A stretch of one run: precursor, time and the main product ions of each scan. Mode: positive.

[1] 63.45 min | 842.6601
184.0174 | 1.00
185.0072 | 0.02
578.4917 | 0.02
657.6908 | 0.15
783.1193 | 0.06
783.7714 | 0.11
784.9167 | 0.03
799.7804 | 0.03
823.8302 | 0.04
824.8693 | 0.13

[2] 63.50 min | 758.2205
149.0446 | 0.45
184.0729 | 0.96
221.0838 | 0.34
281.0507 | 0.63
299.0612 | 1.00
341.0173 | 0.34
355.0693 | 0.52
359.0280 | 0.60
415.0359 | 0.62
429.0882 | 0.39

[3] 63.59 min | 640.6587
454.5529 | 0.08
464.6525 | 0.05
496.6559 | 0.07
510.6723 | 0.10
524.6926 | 0.12
538.7111 | 0.12
552.7202 | 0.12
566.7407 | 0.11
580.7168 | 0.08
622.8199 | 1.00

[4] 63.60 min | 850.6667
184.0586 | 0.81
667.7296 | 0.07
709.7406 | 0.71
710.4247 | 0.02
763.5944 | 0.05
790.7560 | 0.48
791.7424 | 1.00
792.6184 | 0.04
832.1362 | 0.03
832.9380 | 0.05

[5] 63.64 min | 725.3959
333.3510 | 0.27
340.0059 | 0.23
351.3569 | 1.00
364.2809 | 0.14
365.3134 | 0.05
594.6904 | 0.06
666.6049 | 0.07
669.6079 | 0.09
706.9235 | 0.18
708.2349 | 0.76

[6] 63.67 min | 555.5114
145.0309 | 0.05
173.0693 | 0.26
201.0924 | 1.00
202.0701 | 0.04
219.1128 | 0.07
499.4823 | 0.05
520.6205 | 0.07
536.7679 | 0.07
537.6520 | 0.19
538.6887 | 0.20

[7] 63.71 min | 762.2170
149.0445 | 0.11
184.0728 | 1.00
185.0764 | 0.11
283.0479 | 0.08
299.0609 | 0.11
300.0615 | 0.08
301.0583 | 0.13
357.0669 | 0.09
361.0251 | 0.10
417.0337 | 0.09

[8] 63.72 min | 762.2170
184.0201 | 0.66
281.0475 | 0.58
282.0273 | 0.47
283.0299 | 0.89
431.0919 | 0.56
432.1214 | 0.30
433.1118 | 0.33
505.1627 | 0.86
506.1457 | 0.56
507.1403 | 1.00

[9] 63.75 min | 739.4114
340.0192 | 0.20
347.3787 | 0.31
364.7778 | 0.06
365.4072 | 1.00
366.0350 | 0.04
370.4374 | 0.55
608.7458 | 0.18
683.7815 | 0.04
720.6492 | 0.07
722.2092 | 0.81

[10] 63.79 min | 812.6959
184.0536 | 0.30
208.0791 | 0.10
605.6504 | 0.09
627.7125 | 0.40
632.8458 | 0.16
650.7520 | 0.10
725.7275 | 0.09
752.7588 | 0.07
753.7230 | 0.54
794.8063 | 1.00

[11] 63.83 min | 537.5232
225.2675 | 0.08
263.2986 | 0.07
281.2792 | 0.46
282.2735 | 0.23
297.3293 | 0.08
299.3689 | 0.07
501.6868 | 0.05
504.2569 | 0.24
518.6538 | 0.17
520.0203 | 1.00

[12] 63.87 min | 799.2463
184.0056 | 1.00
184.9850 | 0.09
659.6803 | 0.90
739.7137 | 0.08
740.6636 | 0.15
741.6641 | 0.16
742.7642 | 0.10
757.7723 | 0.14
781.9011 | 0.61
782.8577 | 0.40

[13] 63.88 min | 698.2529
149.0447 | 0.75
167.0552 | 0.22
207.0317 | 0.08
221.0839 | 0.89
225.0425 | 1.00
239.0944 | 0.57
281.0508 | 0.33
295.1026 | 0.10
299.0614 | 0.55
355.0693 | 0.07

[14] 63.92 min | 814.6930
184.0524 | 1.00
185.0163 | 0.12
629.7317 | 0.20
633.7764 | 0.02
634.8224 | 0.05
652.5896 | 0.02
673.6980 | 0.17
796.8186 | 0.49
797.5923 | 0.02

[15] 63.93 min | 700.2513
149.0444 | 0.88
221.0835 | 1.00
222.0841 | 0.24
223.0800 | 0.34
225.0421 | 0.95
226.0424 | 0.26
227.0381 | 0.32
239.0940 | 0.66
295.1021 | 0.30
299.0609 | 0.46

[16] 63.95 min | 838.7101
104.1068 | 0.01
124.9995 | 0.07
146.9813 | 0.12
184.0727 | 1.00
185.0762 | 0.04
186.0780 | 0.01
633.5745 | 0.02
655.6195 | 0.07
773.5378 | 0.02

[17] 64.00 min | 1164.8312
538.4377 | 0.27
560.4305 | 0.47
562.5052 | 0.28
576.4335 | 0.43
1104.9999 | 0.36
1107.2018 | 0.55
1129.8518 | 0.32
1146.3738 | 0.30
1147.2368 | 1.00
1147.9187 | 0.30

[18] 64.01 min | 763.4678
95.0853 | 0.03
104.1069 | 0.02
146.9806 | 0.04
149.0440 | 0.02
184.0726 | 1.00
185.0759 | 0.22
186.0767 | 0.09
301.0595 | 0.02
409.2081 | 0.02
640.5970 | 0.18

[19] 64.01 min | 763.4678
184.0112 | 0.69
322.0110 | 0.24
389.4365 | 0.20
390.4548 | 0.39
407.4571 | 0.36
408.4514 | 1.00
623.6992 | 0.18
640.8088 | 0.32
746.8295 | 0.21
747.5393 | 0.45

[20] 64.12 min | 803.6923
184.0535 | 1.00
185.0419 | 0.15
186.0544 | 0.05
662.8309 | 0.03
743.7638 | 0.02
747.6940 | 0.02
760.7882 | 0.01
785.0414 | 0.03
785.8652 | 0.28
786.9266 | 0.02

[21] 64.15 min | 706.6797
184.0164 | 0.98
565.6233 | 0.18
579.4373 | 1.00
580.4446 | 1.00
630.6899 | 0.45
648.6644 | 0.68
671.8748 | 0.09
687.7549 | 0.19
688.7577 | 0.55
689.7539 | 0.28

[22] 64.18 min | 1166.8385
544.6436 | 0.13
556.5017 | 0.23
557.5620 | 0.16
562.5132 | 0.15
584.6527 | 0.26
1110.9695 | 0.11
1121.0535 | 0.14
1135.4465 | 0.21
1148.9957 | 1.00
1149.9020 | 0.15

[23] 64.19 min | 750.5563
98.9848 | 0.01
104.1066 | 0.01
124.9994 | 0.05
184.0728 | 1.00
185.0763 | 0.26
186.0770 | 0.11
264.2682 | 0.01

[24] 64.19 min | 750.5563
184.0816 | 1.00
185.0755 | 0.23
186.0369 | 0.07
364.3434 | 0.26
387.3683 | 0.14
390.3654 | 0.15
392.3140 | 0.09
626.6793 | 0.16
731.9165 | 0.09
732.7264 | 0.37

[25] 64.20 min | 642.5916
262.2519 | 0.69
264.2677 | 1.00
353.3956 | 0.20
413.4170 | 0.17
414.4188 | 0.17
469.4788 | 0.20
470.4812 | 0.26
596.6213 | 0.20
624.6616 | 0.39
642.5825 | 0.40

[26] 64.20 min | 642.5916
262.3089 | 0.09
264.2645 | 0.16
369.3844 | 0.08
413.4394 | 0.08
470.6581 | 0.07
537.6511 | 0.07
596.7411 | 0.07
623.8109 | 0.42
624.7448 | 1.00
625.5601 | 0.16

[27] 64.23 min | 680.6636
383.4737 | 0.14
407.3979 | 0.11
575.7148 | 0.14
593.6788 | 0.23
604.7307 | 0.16
622.7092 | 0.60
624.5433 | 0.21
645.6832 | 0.17
662.7950 | 1.00
663.7304 | 0.60

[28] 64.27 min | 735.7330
184.0381 | 1.00
185.0076 | 0.17
594.6859 | 0.50
630.7826 | 0.10
648.6559 | 0.23
652.7821 | 0.10
677.8663 | 0.08
716.8815 | 0.17
717.8335 | 0.32
718.7986 | 0.20

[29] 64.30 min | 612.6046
247.2398 | 0.01
264.2717 | 1.00
265.1124 | 0.03
355.1044 | 0.02
356.1326 | 0.02
357.1263 | 0.03
366.4068 | 0.06
593.7201 | 0.02
594.7754 | 0.04
595.6638 | 0.03

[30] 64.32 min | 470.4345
469.7073 | 0.13
470.5593 | 1.00

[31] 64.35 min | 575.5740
252.2847 | 0.68
253.2424 | 0.24
309.3037 | 0.14
323.3222 | 0.17
351.3512 | 0.16
365.4000 | 0.15
379.4092 | 0.14
393.3742 | 0.17
407.4483 | 0.15
557.6603 | 1.00

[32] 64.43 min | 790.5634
183.9867 | 1.00
184.9507 | 0.13
186.0692 | 0.03
605.6291 | 0.86
649.6713 | 0.05
666.6600 | 0.02
730.7904 | 0.01
747.5220 | 0.02
771.8650 | 0.04
772.8672 | 0.08

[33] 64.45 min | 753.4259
277.3173 | 0.01
340.0197 | 0.19
361.3937 | 0.33
379.4233 | 1.00
380.2097 | 0.02
392.3670 | 0.03
393.3050 | 0.02
697.6881 | 0.08
734.8911 | 0.05
736.3063 | 0.51

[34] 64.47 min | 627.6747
132.1380 | 0.19
496.5438 | 1.00
627.6798 | 0.03

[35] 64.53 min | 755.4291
340.1155 | 0.10
341.1302 | 0.07
342.1321 | 0.10
361.4112 | 0.25
380.4508 | 0.48
381.4375 | 0.59
698.7908 | 0.04
736.3506 | 0.04
737.3221 | 0.18
738.3986 | 1.00

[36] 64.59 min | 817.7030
184.0768 | 1.00
185.0500 | 0.33
186.0591 | 0.09
799.0529 | 0.01
799.8513 | 0.34
800.4921 | 0.01

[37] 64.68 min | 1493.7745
822.8525 | 0.63
902.4716 | 0.57
1101.2272 | 0.65
1192.0186 | 0.36
1206.4958 | 0.59
1310.5314 | 0.56
1315.1646 | 0.55
1369.4562 | 1.00
1430.4535 | 0.38
1434.5908 | 0.59

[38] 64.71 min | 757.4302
342.0056 | 0.18
380.3788 | 0.49
381.3975 | 0.95
382.4329 | 0.24
383.3988 | 0.14
697.5129 | 0.18
699.7296 | 0.14
738.8097 | 0.40
739.7612 | 1.00
740.5530 | 0.84

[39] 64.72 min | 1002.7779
124.0556 | 0.05
146.9854 | 0.05
163.8138 | 0.05
184.0728 | 0.19
224.9774 | 0.11
264.9860 | 0.08
265.9873 | 0.16
266.9884 | 1.00
417.3013 | 0.06
532.3491 | 0.06

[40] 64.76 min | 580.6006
167.0802 | 0.04
313.3328 | 0.08
314.3300 | 0.03
506.7415 | 0.05
527.6143 | 0.10
534.6409 | 0.03
545.6023 | 1.00
561.6923 | 0.05
562.6972 | 0.24
563.6417 | 0.38

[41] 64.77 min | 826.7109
183.9949 | 0.52
641.6609 | 0.05
646.7089 | 0.09
685.7146 | 1.00
766.5206 | 0.05
767.6660 | 0.31
782.8055 | 0.04
783.6873 | 0.16
808.7806 | 0.56
809.7842 | 0.04

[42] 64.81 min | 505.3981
151.1270 | 0.07
193.2286 | 0.07
306.3592 | 0.07
393.4120 | 0.06
417.3663 | 0.07
421.5184 | 0.06
435.5258 | 0.06
469.5651 | 0.07
473.3727 | 0.06
487.5386 | 1.00

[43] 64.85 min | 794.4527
184.0727 | 0.40
252.2678 | 0.12
264.2679 | 1.00
266.2824 | 0.01
282.2784 | 0.11
368.3875 | 0.02
602.6227 | 0.02
614.6225 | 0.02
616.6364 | 0.04
632.6309 | 0.03

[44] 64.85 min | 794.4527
184.0402 | 0.07
264.2474 | 0.51
602.7858 | 0.05
614.7170 | 1.00
616.7479 | 0.19
632.7233 | 0.30
653.7070 | 0.12
670.7358 | 0.06
735.5845 | 0.06
776.8363 | 0.04

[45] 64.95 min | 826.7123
95.0854 | 0.01
109.1006 | 0.01
124.9995 | 0.02
184.0727 | 1.00
185.0761 | 0.10
349.3448 | 0.01
687.6265 | 0.16

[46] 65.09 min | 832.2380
149.0446 | 0.32
221.0837 | 0.36
225.0423 | 0.20
239.0942 | 0.24
281.0506 | 0.30
285.0091 | 0.23
299.0612 | 0.48
355.0691 | 1.00
359.0279 | 0.26
415.0358 | 0.23

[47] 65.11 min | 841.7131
183.9704 | 1.00
656.6790 | 0.06
700.7583 | 0.04
780.8907 | 0.03
781.7598 | 0.18
782.7478 | 0.20
783.8167 | 0.03
794.6212 | 0.02
798.7323 | 0.02
823.7767 | 0.46

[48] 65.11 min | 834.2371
149.0443 | 0.61
184.0726 | 0.41
221.0833 | 0.54
225.0419 | 0.29
239.0939 | 0.34
281.0503 | 0.33
299.0607 | 0.60
355.0685 | 1.00
356.0692 | 0.53
357.0664 | 0.68

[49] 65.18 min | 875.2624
184.0656 | 0.30
689.8486 | 0.34
733.7529 | 1.00
734.8110 | 0.56
814.9274 | 0.24
815.7134 | 0.54
831.6576 | 0.69
832.7595 | 0.61
856.9276 | 0.52
857.9828 | 0.42

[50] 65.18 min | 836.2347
149.0443 | 0.51
184.0727 | 0.94
221.0835 | 0.45
299.0607 | 0.41
301.0579 | 0.39
355.0683 | 0.55
356.0694 | 0.52
357.0665 | 1.00
358.0670 | 0.31
652.5978 | 0.66

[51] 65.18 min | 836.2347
281.0349 | 0.17
283.0250 | 0.20
355.0806 | 0.54
356.0974 | 0.52
357.0784 | 1.00
358.0673 | 0.42
359.0545 | 0.27
505.1445 | 0.16
776.6958 | 0.68
777.7065 | 0.34

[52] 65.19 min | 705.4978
184.0728 | 0.10
185.0763 | 0.01
327.0774 | 0.26
453.2180 | 0.68
579.3579 | 1.00
705.4984 | 0.75

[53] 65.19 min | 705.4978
184.0338 | 0.01
327.0981 | 0.01
453.2893 | 0.10
579.4296 | 1.00
580.3189 | 0.05
658.7905 | 0.01
686.7919 | 0.01
687.7596 | 0.02

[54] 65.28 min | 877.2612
184.0435 | 1.00
185.0288 | 0.10
735.7197 | 0.70
736.8126 | 0.51
817.1188 | 0.09
818.7366 | 0.18
833.7742 | 0.38
834.8972 | 0.09
858.8451 | 0.36
859.8280 | 0.33

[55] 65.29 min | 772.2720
149.0445 | 0.34
184.0728 | 1.00
221.0836 | 0.68
222.0841 | 0.23
225.0423 | 0.41
239.0942 | 0.44
295.1024 | 0.35
296.1032 | 0.20
299.0610 | 0.28
369.1210 | 0.17

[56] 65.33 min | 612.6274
262.2506 | 0.37
355.1178 | 0.60
356.1465 | 0.43
357.1301 | 1.00
547.6571 | 0.11
554.6143 | 0.09
579.1215 | 0.15
593.7823 | 0.09
594.7802 | 0.46
595.6594 | 0.18

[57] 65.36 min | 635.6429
245.1958 | 0.18
313.2696 | 0.13
369.4117 | 0.12
429.4794 | 0.28
430.4181 | 0.12
575.4999 | 0.18
579.5933 | 0.29
599.7782 | 0.18
617.6426 | 1.00
618.6496 | 0.44

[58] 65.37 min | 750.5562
184.0517 | 1.00
364.3747 | 0.92
387.3239 | 0.41
390.3281 | 0.72
392.3481 | 0.40
626.6908 | 0.39
705.6091 | 0.59
732.0132 | 0.27
732.7751 | 0.80
733.7893 | 0.22

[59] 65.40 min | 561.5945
165.0963 | 0.05
309.2915 | 0.05
351.3661 | 0.05
435.4995 | 0.07
503.6041 | 0.14
519.6947 | 0.07
525.6218 | 0.08
542.6615 | 0.09
543.6523 | 1.00
544.6051 | 0.13

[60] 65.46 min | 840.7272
124.9992 | 0.03
146.9811 | 0.14
184.0726 | 1.00
185.0759 | 0.04
207.9969 | 0.04
635.6443 | 0.02
656.6254 | 0.07
657.6303 | 0.39
775.5374 | 0.02
781.6230 | 0.23

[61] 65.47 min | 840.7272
184.1036 | 0.07
655.7197 | 0.25
657.8460 | 0.03
660.8163 | 0.07
699.7252 | 0.08
780.7618 | 0.13
781.7847 | 1.00
782.8859 | 0.04
793.6720 | 0.08
822.8799 | 0.45

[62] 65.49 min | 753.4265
339.9951 | 0.18
361.3916 | 0.32
379.4203 | 1.00
392.3211 | 0.12
393.3328 | 0.09
622.7670 | 0.06
696.6825 | 0.11
697.7312 | 0.12
734.9181 | 0.09
736.2295 | 0.61

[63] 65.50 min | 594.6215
239.2897 | 0.07
267.2989 | 0.28
300.3745 | 0.05
311.3680 | 0.05
327.4026 | 0.10
536.7352 | 0.50
559.7088 | 0.12
575.8088 | 0.05
576.7571 | 1.00
577.6850 | 0.55

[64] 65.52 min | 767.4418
339.9993 | 0.17
375.4201 | 0.36
393.4075 | 1.00
626.6729 | 0.19
693.6521 | 0.05
710.6031 | 0.08
711.6959 | 0.24
749.0140 | 0.14
749.8809 | 0.42
750.5745 | 0.29

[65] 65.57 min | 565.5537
253.2400 | 0.25
281.3061 | 0.44
297.2956 | 0.22
299.3183 | 0.16
309.3467 | 1.00
327.4067 | 0.17
536.6735 | 0.47
537.7580 | 0.43
546.6414 | 0.29
547.6509 | 0.61

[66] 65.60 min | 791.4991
322.0560 | 0.23
417.4920 | 0.17
418.5087 | 0.49
435.5235 | 0.32
436.5055 | 1.00
607.6866 | 0.42
651.6400 | 0.38
668.7756 | 0.31
775.0015 | 0.36
775.6423 | 0.28

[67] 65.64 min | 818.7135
184.0292 | 1.00
185.0145 | 0.23
186.0175 | 0.07
633.6735 | 0.04
677.7643 | 0.11
758.8187 | 0.02
759.7892 | 0.02
799.9797 | 0.03
800.8226 | 0.28
801.8523 | 0.03

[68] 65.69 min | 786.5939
184.0326 | 1.00
339.2975 | 0.07
392.3309 | 0.34
395.3785 | 0.10
420.3965 | 0.07
448.3990 | 0.52
474.4447 | 0.11
726.8159 | 0.08
767.8578 | 0.11
768.8368 | 0.39

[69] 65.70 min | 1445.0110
840.8406 | 0.35
853.6909 | 0.29
854.6101 | 0.24
869.6249 | 0.30
870.7900 | 0.27
872.6298 | 0.42
1385.4598 | 0.31
1408.0701 | 0.22
1427.1014 | 1.00
1427.9495 | 0.25

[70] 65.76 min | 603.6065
252.2907 | 0.19
253.2638 | 0.12
421.4708 | 0.12
435.4923 | 0.13
449.5318 | 0.11
463.5526 | 0.14
477.5075 | 0.15
505.5748 | 0.11
519.5997 | 0.15
585.6958 | 1.00

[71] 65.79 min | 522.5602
97.1010 | 0.01
200.2003 | 0.01
266.2835 | 0.05
268.2993 | 0.16
272.2941 | 0.02
294.3147 | 0.17
296.3304 | 0.05
298.3098 | 0.02
504.5497 | 0.11
522.5531 | 1.00

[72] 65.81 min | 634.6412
252.2679 | 0.11
253.2713 | 0.13
264.2680 | 0.73
265.2713 | 1.00
266.2745 | 0.35
268.2992 | 0.07
282.2785 | 0.20
283.2816 | 0.26
284.2847 | 0.10
616.6317 | 0.11

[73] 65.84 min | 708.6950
409.4666 | 0.23
603.7042 | 0.24
632.7391 | 0.45
650.7738 | 1.00
651.6667 | 0.33
652.7095 | 0.35
673.7999 | 0.22
689.9569 | 0.31
690.8005 | 0.59
691.8197 | 0.97

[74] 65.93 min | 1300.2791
663.9178 | 0.27
694.7256 | 0.32
697.7230 | 0.29
949.9491 | 0.28
1036.1428 | 0.29
1156.2050 | 0.33
1228.5098 | 0.37
1240.3336 | 0.33
1241.2609 | 0.49
1282.2196 | 1.00

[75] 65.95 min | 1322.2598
632.7719 | 0.04
672.8048 | 1.00
673.8623 | 0.04
695.6851 | 0.04
696.8737 | 0.06
1119.0627 | 0.06
1119.9279 | 0.05
1262.4801 | 0.04
1290.1901 | 0.08
1304.3267 | 0.27

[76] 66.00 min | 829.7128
184.0358 | 1.00
184.8675 | 0.03
687.7710 | 0.02
688.7261 | 0.26
769.9674 | 0.02
797.8517 | 0.02
811.1202 | 0.05
811.8699 | 0.44
812.8560 | 0.02

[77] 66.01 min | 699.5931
269.2766 | 0.05
357.3080 | 0.45
357.9844 | 0.02
375.3051 | 0.15
385.3636 | 0.03
411.4327 | 0.01
429.3481 | 1.00
447.3659 | 0.04
681.0469 | 0.04
681.7037 | 0.45

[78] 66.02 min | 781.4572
340.0331 | 0.17
389.4367 | 0.45
390.3929 | 0.03
407.4107 | 1.00
408.4299 | 0.07
723.6321 | 0.03
725.6429 | 0.02
762.9600 | 0.03
764.3304 | 0.27
765.3157 | 0.02

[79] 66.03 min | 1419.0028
792.9291 | 0.19
843.7705 | 0.33
870.7710 | 0.16
1056.3823 | 0.19
1067.0667 | 0.17
1364.3806 | 0.20
1382.8899 | 0.22
1383.5225 | 0.20
1400.6301 | 1.00
1401.5332 | 0.33

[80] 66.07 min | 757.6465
644.6165 | 0.12
645.7132 | 0.08
672.7800 | 0.12
697.7677 | 0.10
698.7013 | 0.13
699.8033 | 0.56
721.9888 | 0.11
738.9838 | 0.18
739.8866 | 1.00
740.8391 | 0.13

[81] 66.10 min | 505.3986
151.0664 | 0.13
193.2449 | 0.11
337.3561 | 0.14
379.3979 | 0.17
393.4301 | 0.14
407.4154 | 0.11
433.4200 | 0.15
473.3908 | 0.29
487.5326 | 1.00
488.4886 | 0.45

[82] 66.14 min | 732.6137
97.1012 | 0.01
102.9848 | 0.11
111.1167 | 0.01
120.9952 | 0.41
124.9996 | 0.03
184.0729 | 1.00
193.0159 | 0.07

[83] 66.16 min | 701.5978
357.3190 | 0.36
358.3206 | 0.44
359.2954 | 0.38
376.3620 | 0.15
377.3769 | 0.11
429.3864 | 0.52
430.3886 | 0.93
431.3533 | 0.88
682.7272 | 0.70
683.7168 | 1.00

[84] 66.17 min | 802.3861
184.0899 | 1.00
185.0383 | 0.07
661.7562 | 0.98
741.9656 | 0.05
742.7922 | 0.05
743.7820 | 0.04
744.8600 | 0.03
759.7202 | 0.06
783.9225 | 0.25
784.8955 | 0.31

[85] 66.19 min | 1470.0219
844.6951 | 0.27
853.5710 | 0.54
869.7471 | 0.24
870.7548 | 0.24
871.7140 | 0.70
879.6311 | 0.51
895.6058 | 0.37
897.6709 | 1.00
1453.5020 | 0.42
1454.3865 | 0.23

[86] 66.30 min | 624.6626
267.2935 | 0.19
268.2775 | 0.19
300.3554 | 1.00
323.3742 | 0.23
324.3891 | 0.32
325.3592 | 0.08
338.3996 | 0.07
357.4100 | 0.07
605.8040 | 0.22
606.7659 | 0.62

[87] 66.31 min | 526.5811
507.8709 | 1.00
508.7997 | 0.05

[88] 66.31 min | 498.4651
240.2681 | 0.01
241.2714 | 0.01
268.2993 | 0.01
269.3026 | 0.02
296.3305 | 0.01
297.3340 | 0.01
479.5374 | 0.01
498.4653 | 1.00

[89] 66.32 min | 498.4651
479.7093 | 0.95
483.5975 | 1.00

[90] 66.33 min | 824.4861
183.9990 | 0.60
643.7531 | 0.27
683.6785 | 0.30
764.7441 | 0.32
765.6820 | 1.00
766.6909 | 0.13
781.7064 | 0.24
805.9265 | 0.24
806.8662 | 0.71
807.7596 | 0.17

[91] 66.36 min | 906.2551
149.0446 | 0.51
221.0838 | 0.62
225.0424 | 0.46
239.0943 | 0.36
281.0507 | 0.33
285.0092 | 0.36
299.0612 | 0.54
341.0173 | 0.45
355.0692 | 1.00
359.0279 | 0.89

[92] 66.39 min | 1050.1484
268.2994 | 0.11
269.3026 | 0.08
296.3306 | 0.10
297.3340 | 0.09
507.5678 | 0.06
508.5712 | 0.03
524.5750 | 0.47
525.5783 | 1.00
526.5819 | 0.59
527.5853 | 0.06

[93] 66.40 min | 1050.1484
524.9156 | 0.68
525.7184 | 1.00
526.5701 | 0.49
527.3732 | 0.02

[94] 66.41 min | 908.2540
149.0444 | 0.76
221.0836 | 0.86
225.0422 | 0.61
239.0942 | 0.55
299.0609 | 0.65
341.0168 | 0.51
355.0688 | 1.00
356.0695 | 0.50
357.0666 | 0.53
359.0276 | 0.91

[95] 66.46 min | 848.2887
149.0443 | 0.51
184.0726 | 1.00
221.0835 | 0.73
222.0843 | 0.17
225.0419 | 0.63
226.0418 | 0.17
239.0939 | 0.46
281.0502 | 0.18
295.1023 | 0.17
299.0609 | 0.31

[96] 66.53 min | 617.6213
267.2560 | 0.12
309.2963 | 0.12
323.3215 | 0.13
337.3134 | 0.12
351.3557 | 0.13
365.3553 | 0.15
379.3421 | 0.14
393.4268 | 0.13
407.4216 | 0.13
599.7056 | 1.00

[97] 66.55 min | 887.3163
826.9943 | 0.30
827.8346 | 0.31
828.9253 | 0.22
830.0568 | 0.11
850.9376 | 0.09
852.0088 | 0.13
855.9930 | 0.11
868.9692 | 1.00
869.9381 | 0.97
870.8810 | 0.09

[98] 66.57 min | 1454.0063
274.9684 | 1.00
275.9726 | 0.14
290.9442 | 0.18
575.4979 | 0.21
576.5038 | 0.20
577.5068 | 0.13
603.5319 | 0.10
604.5316 | 0.19
1159.4752 | 0.13
1268.3602 | 0.11

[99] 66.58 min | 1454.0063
575.7130 | 0.29
849.6534 | 0.35
850.6575 | 0.66
851.5765 | 1.00
852.5688 | 0.39
865.6256 | 0.26
877.6895 | 0.75
878.6132 | 0.73
879.6697 | 0.74
1436.5175 | 0.27

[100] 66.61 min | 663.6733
95.0854 | 0.02
109.1007 | 0.02
111.1162 | 0.01
123.1167 | 0.02
137.1327 | 0.01
439.2021 | 0.14
495.2639 | 1.00
551.3266 | 0.77
607.3887 | 0.28
645.6702 | 0.01

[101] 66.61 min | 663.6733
551.3883 | 0.15
606.1353 | 0.01
607.4612 | 1.00
608.1580 | 0.05
645.7907 | 0.09
646.8113 | 0.02

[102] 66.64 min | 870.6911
184.0215 | 1.00
685.8129 | 0.09
729.9329 | 0.04
757.7435 | 0.05
810.8180 | 0.06
811.8448 | 0.12
812.9769 | 0.07
827.7952 | 0.05
852.0587 | 0.18
852.9833 | 0.35

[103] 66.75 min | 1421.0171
810.7438 | 0.31
846.7393 | 0.36
897.8654 | 0.31
1153.1260 | 0.39
1313.2637 | 0.51
1346.2976 | 0.32
1361.3647 | 0.46
1389.3334 | 0.36
1402.6702 | 0.89
1403.5055 | 1.00

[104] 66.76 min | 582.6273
300.2958 | 0.18
329.3630 | 0.12
356.4172 | 0.20
522.5151 | 0.12
526.5099 | 0.15
527.5225 | 0.09
550.7708 | 0.16
563.8146 | 0.38
564.6894 | 1.00
565.5976 | 0.59

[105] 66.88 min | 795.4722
95.0854 | 0.04
109.1013 | 0.06
123.1161 | 0.04
184.0727 | 1.00
185.0762 | 0.10
264.2678 | 0.31
265.2710 | 0.12
340.0034 | 0.06
599.4187 | 0.03
777.7079 | 0.05

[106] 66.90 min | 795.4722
264.3218 | 0.14
340.0052 | 0.20
403.4941 | 0.45
421.5138 | 1.00
614.8361 | 0.18
615.7549 | 0.20
654.7832 | 0.19
739.7858 | 0.25
777.9014 | 0.48
778.6329 | 0.33

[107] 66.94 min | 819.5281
184.0753 | 0.26
185.0582 | 0.04
322.0918 | 0.15
463.5267 | 1.00
634.7460 | 0.05
678.8337 | 0.03
759.9431 | 0.05
800.9742 | 0.18
801.9244 | 0.24
802.7321 | 0.16

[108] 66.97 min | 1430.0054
822.9814 | 0.42
849.7617 | 0.47
851.0939 | 0.57
851.7490 | 0.50
852.7057 | 0.34
853.6407 | 0.81
854.7059 | 0.41
1369.2937 | 0.50
1370.5713 | 0.38
1412.4379 | 1.00

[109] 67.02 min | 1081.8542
106.8857 | 0.11
109.0993 | 0.12
184.0726 | 0.34
297.0256 | 0.11
445.3173 | 0.32
473.3485 | 1.00
474.3545 | 0.11
1021.9559 | 0.13
1062.9808 | 0.10
1064.0117 | 0.11

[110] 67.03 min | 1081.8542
473.4864 | 0.55
505.3751 | 0.15
605.7329 | 0.23
606.7061 | 0.17
781.5627 | 0.30
1022.1421 | 0.17
1050.0637 | 0.42
1063.1956 | 0.51
1064.1106 | 1.00
1065.0935 | 0.17

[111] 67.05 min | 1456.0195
804.5992 | 0.40
852.7867 | 0.40
853.6268 | 0.39
877.8438 | 0.48
879.6046 | 0.88
880.6466 | 0.84
1397.2959 | 0.86
1398.2834 | 0.43
1438.5236 | 1.00
1439.3872 | 0.89

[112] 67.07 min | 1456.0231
851.8052 | 1.00
852.7280 | 0.71
853.7589 | 0.81
876.5879 | 0.77
877.8420 | 0.46
878.6331 | 0.82
879.6174 | 0.76
880.6644 | 0.48
881.5983 | 0.89
1438.1080 | 0.95

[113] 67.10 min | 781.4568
340.0101 | 0.13
389.4321 | 0.48
392.3094 | 0.07
407.4337 | 1.00
656.7396 | 0.07
721.5840 | 0.11
725.7264 | 0.09
762.8087 | 0.12
763.8379 | 0.24
764.5398 | 0.33

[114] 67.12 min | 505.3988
337.3907 | 0.11
379.4431 | 0.10
421.3300 | 0.17
433.2170 | 0.13
445.4275 | 0.08
473.4700 | 0.13
474.6791 | 0.11
475.6612 | 0.13
487.5901 | 1.00
488.5735 | 0.08

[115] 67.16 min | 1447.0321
871.7156 | 1.00
872.5992 | 0.45
873.7584 | 0.66
1195.2141 | 0.48
1387.5015 | 0.43
1388.1284 | 0.35
1389.4385 | 0.57
1415.5242 | 0.51
1428.4802 | 0.86
1429.3754 | 0.79

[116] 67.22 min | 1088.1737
184.0725 | 0.04
339.2880 | 0.04
459.3324 | 0.05
487.3611 | 0.06
524.5725 | 0.14
527.3952 | 0.26
538.5897 | 0.97
550.5898 | 1.00
564.6061 | 0.18
624.5087 | 0.05

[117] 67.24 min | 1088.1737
464.5110 | 0.09
524.6795 | 0.26
527.4585 | 0.17
538.7220 | 0.85
550.7281 | 1.00
564.6846 | 0.32
623.6396 | 0.10
624.5879 | 0.17
1070.0702 | 0.25
1071.1510 | 0.10

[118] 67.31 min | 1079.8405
473.4279 | 0.57
525.7570 | 0.50
526.6986 | 0.71
553.7565 | 0.61
554.7377 | 0.42
555.5021 | 0.45
779.7126 | 0.50
1048.1042 | 0.92
1061.4312 | 0.56
1062.1920 | 1.00

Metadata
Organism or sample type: Homo sapiens
MS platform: LTQ Orbitrap Velos
Study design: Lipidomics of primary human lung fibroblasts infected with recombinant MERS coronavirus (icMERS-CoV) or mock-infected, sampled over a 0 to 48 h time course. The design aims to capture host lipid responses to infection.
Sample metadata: material: primary lung fibroblasts; time: 36 h; treatment: mock infection (control); method: lipidomics LC-MS/MS, HSST3 column, positive mode
Dataset: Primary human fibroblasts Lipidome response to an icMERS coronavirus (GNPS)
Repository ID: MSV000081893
